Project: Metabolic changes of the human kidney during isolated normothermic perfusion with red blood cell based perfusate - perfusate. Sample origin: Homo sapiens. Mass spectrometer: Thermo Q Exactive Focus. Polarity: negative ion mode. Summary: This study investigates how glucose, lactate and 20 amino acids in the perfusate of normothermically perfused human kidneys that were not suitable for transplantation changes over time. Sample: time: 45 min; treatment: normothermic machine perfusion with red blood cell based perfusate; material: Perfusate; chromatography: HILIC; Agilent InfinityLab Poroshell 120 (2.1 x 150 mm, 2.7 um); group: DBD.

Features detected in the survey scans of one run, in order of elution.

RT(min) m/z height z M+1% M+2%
12.26 455.080 3.6e4 - - -
12.26 256.966 3.4e4 - - -
12.26 571.023 3.4e4 - - -
12.26 721.823 3.2e4 - - -
12.26 139.975 1.4e5 - - -
12.26 640.750 8.0e4 - - -
12.26 446.073 6.8e4 - - -
12.26 219.175 5.0e4 - - -
12.26 134.894 4.9e4 - - -
12.26 248.973 4.6e4 - - -
12.26 139.080 3.6e4 - - -
12.26 217.853 3.4e4 - - -
12.27 384.055 2.0e5 - - -
12.27 287.397 6.8e4 - - -
12.27 119.070 4.7e4 - - -
12.27 95.985 4.2e4 - - -
12.27 597.973 3.9e4 - - -
12.27 290.889 1.9e5 - - -
12.27 194.946 1.1e5 - - -
12.27 123.021 1.0e5 - - -
12.27 224.096 7.2e4 - - -
12.27 187.107 6.8e4 - - -
12.27 501.000 6.5e4 - - -
12.27 123.989 4.8e4 - - -
12.27 119.976 4.0e4 - - -
12.27 253.217 3.9e4 - - -
12.27 310.934 3.4e4 - - -
12.27 386.051 3.3e4 - - -
12.28 174.905 1.0e5 - - -
12.28 312.868 9.6e4 - - -
12.28 313.355 4.4e4 - - -
12.28 160.968 5.2e4 - - -
12.28 258.944 3.7e4 - - -
12.28 151.040 3.2e4 - - -
12.29 192.957 2.3e5 - - -
12.29 143.071 7.9e4 - - -
12.29 161.071 3.8e4 - - -
12.29 350.741 3.6e4 - - -
12.29 234.378 3.4e4 - - -
12.30 343.820 7.3e4 - - -
12.30 136.991 5.8e4 - - -
12.30 229.001 3.2e4 - - -
12.30 113.024 3.1e4 - - -
12.30 348.844 7.6e4 - - -
12.30 116.959 7.0e4 - - -
12.30 385.057 3.6e4 - - -
12.30 555.153 3.4e4 - - -
12.31 167.057 1.1e5 - - -
12.31 168.050 7.6e4 - - -
12.31 205.159 4.9e4 - - -
12.31 151.051 4.2e4 - - -
12.31 343.321 4.0e4 - - -
12.31 79.957 3.9e4 - - -
12.31 662.731 3.5e4 - - -
12.31 344.319 1.0e5 - - -
12.32 174.899 9.2e4 - - -
12.32 624.776 6.7e4 - - -
12.32 144.975 6.0e4 - - -
12.32 309.899 5.1e4 - - -
12.32 134.865 4.3e4 - - -
12.32 290.861 4.0e4 - - -
12.32 315.253 3.8e4 - - -
12.32 280.389 3.1e4 - - -
12.32 586.821 2.4e5 - - -
12.32 278.929 1.0e5 - - -
12.32 140.011 6.8e4 - - -
12.32 173.071 4.5e4 - - -
12.32 762.782 4.4e4 - - -
12.32 546.790 4.2e4 - - -
12.32 311.168 3.2e4 - - -
12.32 152.035 3.2e4 - - -
12.33 124.040 5.1e4 - - -
12.33 171.006 4.7e4 - - -
12.33 154.965 4.1e4 - - -
12.33 98.972 3.6e4 - - -
12.34 111.008 1.1e5 - - -
12.34 330.882 9.7e4 - - -
12.34 236.918 6.7e4 - - -
12.34 207.014 5.6e4 - - -
12.34 521.980 4.9e4 - - -
12.34 646.758 4.7e4 - - -
12.34 184.994 4.5e4 - - -
12.35 289.075 1.5e5 - - -
12.35 209.030 7.9e4 - - -
12.35 256.905 4.6e4 - - -
12.35 117.056 3.7e4 - - -
12.35 746.807 3.4e4 - - -
12.35 392.892 1.9e5 - - -
12.35 205.035 1.6e5 - - -
12.35 296.894 1.1e5 - - -
12.35 252.905 9.9e4 - - -
12.35 412.856 8.3e4 - - -
12.35 125.900 4.5e4 - - -
12.36 332.871 1.6e5 - - -
12.36 608.803 1.1e5 - - -
12.36 474.895 7.0e4 - - -
12.36 360.931 5.0e4 - - -
12.36 315.041 2.5e5 - - -
12.36 149.009 8.6e4 - - -
12.36 190.035 6.6e4 - - -
12.36 157.087 6.4e4 - - -
12.36 659.986 6.3e4 - - -
12.36 528.827 4.7e4 - - -
12.36 160.968 4.4e4 - - -
12.36 486.021 3.0e4 - - -
12.37 234.894 2.1e5 - - -
12.37 163.024 1.1e5 - - -
12.37 630.784 9.0e4 - - -
12.37 247.990 7.5e4 - - -
12.37 158.046 6.7e4 - - -
12.37 189.077 6.5e4 - - -
12.37 272.062 6.3e4 - - -
12.37 205.071 4.7e4 - - -
12.37 140.012 4.7e4 - - -
12.37 264.933 3.4e4 - - -
12.37 169.086 3.0e4 - - -
12.37 162.041 1.3e5 - - -
12.37 318.876 1.1e5 - - -
12.37 157.050 9.3e4 - - -
12.37 186.077 7.6e4 - - -
12.37 241.012 6.3e4 - - -
12.37 245.015 5.3e4 - - -
12.37 156.012 5.0e4 - - -
12.37 132.030 4.4e4 - - -
12.37 380.876 4.3e4 - - -
12.37 159.893 3.5e4 - - -
12.38 295.919 1.3e5 1 33 -
12.38 336.970 9.6e4 - - -
12.38 145.050 3.4e4 - - -
12.38 161.045 2.5e5 - - -
12.38 204.913 9.6e4 - - -
12.38 149.072 7.9e4 - - -
12.38 376.963 4.4e4 - - -
12.38 582.000 4.3e4 - - -
12.38 130.060 4.1e4 - - -
12.39 570.847 2.5e5 - - -
12.39 296.913 2.5e5 - - -
12.39 274.887 1.9e5 - - -
12.39 530.816 7.9e4 - - -
12.39 280.899 7.9e4 - - -
12.39 314.889 5.2e4 - - -
12.39 318.895 4.4e4 - - -
12.39 220.944 2.4e5 - - -
12.39 414.874 8.7e4 - - -
12.39 134.973 7.6e4 - - -
12.39 76.979 7.3e4 - - -
12.39 378.916 7.1e4 - - -
12.39 214.939 5.1e4 - - -
12.39 147.049 5.0e4 - - -
12.39 274.960 4.8e4 - - -
12.40 466.058 8.5e4 - - -
12.40 74.033 5.0e4 - - -
12.40 119.000 4.9e4 - - -
12.40 179.056 4.2e4 - - -
12.41 240.973 1.3e5 - - -
12.41 286.916 9.1e4 - - -
12.41 536.824 7.9e4 - - -
12.41 454.821 7.2e4 - - -
12.41 132.868 6.6e4 - - -
12.41 260.998 5.3e4 - - -
12.41 219.175 4.8e4 - - -
12.41 180.952 4.7e4 - - -
12.41 342.315 4.4e4 - - -
12.41 177.983 4.2e4 - - -
12.41 605.955 4.2e4 - - -
12.41 374.906 1.4e5 - - -
12.41 652.766 1.2e5 - - -
12.41 378.897 1.1e5 - - -
12.41 420.882 9.3e4 - - -
12.41 400.879 7.1e4 - - -
12.41 618.826 6.0e4 - - -
12.41 348.816 4.8e4 - - -
12.41 368.919 4.1e4 - - -
12.41 135.030 3.9e4 - - -
12.41 293.175 3.9e4 - - -
12.42 396.888 1.1e5 - - -
12.42 356.889 1.1e5 - - -
12.42 287.077 6.7e4 - - -
12.42 526.079 5.4e4 - - -
12.42 340.858 4.5e4 - - -
12.42 86.974 3.2e4 - - -
12.42 178.927 1.3e5 - - -
12.42 196.863 9.6e4 - - -
12.42 82.003 9.3e4 - - -
12.42 322.994 7.2e4 - - -
12.42 548.061 5.4e4 - - -
12.42 422.861 4.2e4 - - -
12.42 418.973 4.0e4 - - -
12.42 263.958 3.8e4 - - -
12.43 592.829 2.2e5 - - -
12.43 274.916 1.9e5 - - -
12.43 424.853 1.3e5 - - -
12.43 302.947 1.2e5 - - -
12.43 240.992 1.0e5 - - -
12.43 377.921 6.8e4 - - -
12.43 180.952 5.8e4 - - -
12.43 288.082 4.7e4 - - -
12.43 293.926 4.6e4 - - -
12.43 435.844 4.6e4 - - -
12.44 344.957 2.5e5 - - -
12.44 165.951 7.0e4 - - -
12.44 254.897 4.8e4 - - -
12.44 395.887 1.4e5 - - -
12.44 596.845 8.6e4 - - -
12.44 681.967 7.3e4 - - -
12.44 168.980 7.1e4 - - -
12.44 138.019 6.5e4 - - -
12.45 242.944 2.3e5 - - -
12.45 426.961 1.5e5 - - -
12.45 373.906 1.2e5 - - -
12.45 540.924 1.1e5 - - -
12.45 384.950 8.5e4 - - -
12.45 181.071 5.8e4 - - -
12.45 418.892 5.2e4 - - -
12.45 119.070 4.9e4 - - -
12.45 311.086 4.9e4 - - -
12.45 138.999 4.8e4 - - -
12.45 534.835 3.7e4 - - -
12.45 480.903 1.8e5 - - -
12.45 82.003 1.2e5 - - -
12.45 562.906 1.1e5 - - -
12.45 356.918 9.8e4 - - -
12.45 118.927 8.4e4 - - -
12.45 78.956 7.9e4 - - -
12.45 228.004 4.0e4 - - -
12.45 306.981 3.8e4 - - -
12.45 272.922 3.6e4 - - -
12.46 280.984 5.7e4 - - -
12.46 98.967 5.6e4 - - -
12.46 222.934 4.8e4 - - -
12.47 113.993 4.5e4 - - -
12.47 408.866 3.0e4 - - -
12.47 485.002 1.1e5 - - -
12.47 162.978 8.5e4 - - -
12.47 658.773 7.4e4 - - -
12.47 143.071 6.6e4 - - -
12.48 282.957 1.2e5 - - -
12.48 452.080 7.6e4 - - -
12.48 199.170 7.4e4 - - -
12.48 340.989 5.5e4 - - -
12.48 173.071 4.9e4 - - -
12.48 512.853 1.6e5 - - -
12.48 301.926 1.4e5 - - -
12.48 718.793 7.8e4 - - -
12.48 232.915 7.0e4 - - -
12.48 315.253 4.2e4 - - -
12.49 438.848 2.7e5 - - -
12.49 614.811 2.3e5 - - -
12.49 100.009 2.3e5 - - -
12.49 443.951 2.1e5 - - -
12.49 82.003 1.4e5 - - -
12.49 76.979 9.2e4 - - -
12.49 229.119 8.6e4 - - -
12.49 460.829 8.0e4 - - -
12.49 452.064 6.3e4 - - -
12.49 99.032 3.7e4 - - -
12.49 105.019 1.4e5 - - -
12.49 644.907 5.7e4 - - -
12.49 414.087 5.1e4 - - -
12.49 97.026 4.6e4 - - -
12.50 566.027 1.8e5 - - -
12.50 287.397 5.9e4 - - -
12.50 460.903 5.3e4 - - -
12.50 361.992 3.5e4 - - -
12.50 451.086 1.4e5 - - -
12.50 522.830 8.6e4 - - -
12.50 223.109 7.1e4 - - -
12.50 478.840 6.2e4 - - -
12.50 336.889 5.5e4 - - -
12.50 412.991 5.0e4 - - -
12.50 404.003 4.9e4 - - -
12.51 130.087 1.0e5 - - -
12.51 508.963 9.0e4 - - -
12.51 181.071 7.3e4 - - -
12.51 221.104 5.0e4 - - -
12.51 444.926 4.9e4 - - -
12.51 258.963 1.8e5 - - -
12.51 260.975 1.8e5 - - -
12.51 427.857 1.7e5 - - -
12.51 662.873 1.7e5 - - -
12.51 442.991 1.5e5 - - -
12.51 311.168 4.3e4 - - -
12.51 111.000 4.0e4 - - -
12.52 636.793 2.7e5 - - -
12.52 506.006 1.6e5 - - -
12.52 417.869 1.0e5 - - -
12.52 376.874 6.7e4 - - -
12.52 396.911 6.1e4 - - -
12.52 127.996 6.1e4 - - -
12.52 738.995 5.7e4 - - -
12.52 111.020 4.6e4 - - -
12.53 430.098 1.2e5 - - -
12.53 140.980 1.1e5 - - -
12.53 444.951 1.1e5 - - -
12.53 410.887 8.6e4 - - -
12.53 380.876 7.1e4 - - -
12.53 237.035 6.6e4 - - -
12.53 364.960 5.3e4 - - -
12.53 306.902 2.1e5 - - -
12.53 542.832 8.1e4 - - -
12.53 157.005 7.9e4 - - -
12.53 134.973 6.9e4 - - -
12.53 132.868 5.5e4 - - -
12.54 362.948 1.7e5 - - -
12.54 196.865 1.1e5 - - -
12.54 670.010 1.1e5 - - -
12.54 439.106 1.0e5 - - -
12.54 446.880 9.5e4 - - -
12.54 337.235 5.4e4 - - -
12.54 315.253 3.5e4 - - -
12.54 602.853 2.5e5 - - -
12.54 154.062 2.4e5 - - -
12.54 362.923 2.3e5 - - -
12.54 141.054 1.8e5 - - -
12.54 373.010 1.7e5 - - -
12.54 96.976 1.6e5 - - -
12.54 383.929 1.3e5 - - -
12.54 492.890 1.1e5 - - -
12.54 182.093 1.1e5 - - -
12.54 428.931 8.2e4 - - -
12.54 548.911 7.8e4 - - -
12.54 393.918 7.5e4 - - -
12.54 186.077 6.8e4 - - -
12.54 462.879 6.7e4 - - -
12.54 222.930 6.3e4 - - -
12.54 317.976 6.0e4 - - -
12.54 616.068 3.7e4 - - -
12.55 82.003 1.8e5 - - -
12.55 157.087 1.0e5 - - -
12.55 92.034 2.2e5 - - -
12.55 140.975 1.7e5 - - -
12.55 346.928 1.6e5 - - -
12.55 223.108 8.3e4 - - -
12.55 193.911 7.7e4 - - -
12.55 76.979 7.7e4 - - -
12.55 279.066 6.0e4 - - -
12.55 511.107 5.9e4 - - -
12.56 143.991 2.3e5 - - -
12.56 568.914 1.9e5 - - -
12.56 248.996 1.9e5 - - -
12.56 588.008 1.8e5 - - -
12.56 95.980 1.3e5 - - -
12.56 163.087 1.2e5 - - -
12.56 553.010 1.1e5 - - -
12.56 330.989 1.1e5 - - -
12.56 652.895 7.6e4 - - -
12.56 96.986 4.2e4 - - -
12.56 406.887 2.1e5 - - -
12.56 197.012 9.4e4 - - -
12.56 525.953 9.2e4 - - -
12.56 248.057 7.9e4 - - -
12.56 505.930 6.8e4 - - -
12.57 144.024 1.7e5 - - -
12.57 232.979 1.7e5 - - -
12.57 147.066 1.2e5 - - -
12.57 471.008 9.3e4 - - -
12.57 710.935 9.1e4 - - -
12.57 547.935 7.9e4 - - -
12.57 614.984 7.4e4 - - -
12.57 658.973 5.0e4 - - -
12.57 336.890 4.2e4 - - -
12.57 510.105 2.6e5 - - -
12.57 486.911 2.5e5 - - -
12.57 509.021 2.4e5 - - -
12.57 160.935 1.8e5 - - -
12.57 516.951 1.5e5 - - -
12.57 656.994 1.3e5 - - -
12.57 314.968 9.9e4 - - -
12.57 418.870 9.3e4 - - -
12.57 450.913 6.1e4 - - -
12.57 471.033 4.5e4 - - -
12.58 82.003 1.8e5 - - -
12.58 171.139 1.4e5 - - -
12.58 465.932 1.3e5 - - -
12.58 766.855 9.9e4 - - -
12.58 368.910 8.0e4 - - -
12.58 384.930 5.5e4 - - -
12.58 311.086 5.3e4 - - -
12.58 575.995 4.1e4 - - -
12.58 451.889 1.7e5 - - -
12.58 173.957 1.2e5 - - -
12.58 196.864 9.8e4 - - -
12.58 171.027 7.5e4 - - -
12.58 302.927 7.3e4 - - -
12.58 188.059 6.2e4 - - -
12.58 135.045 4.9e4 - - -
12.59 429.105 2.4e5 - - -
12.59 114.934 2.2e5 - - -
12.59 434.948 2.0e5 - - -
12.59 183.013 1.7e5 - - -
12.59 488.890 1.4e5 - - -
12.59 143.999 1.0e5 - - -
12.59 650.915 9.4e4 - - -
12.59 145.970 9.2e4 - - -
12.59 389.004 8.7e4 - - -
12.59 101.010 8.3e4 - - -
12.59 455.013 7.2e4 - - -
12.59 630.913 6.6e4 - - -
12.59 510.873 5.9e4 - - -
12.59 307.002 4.8e4 - - -
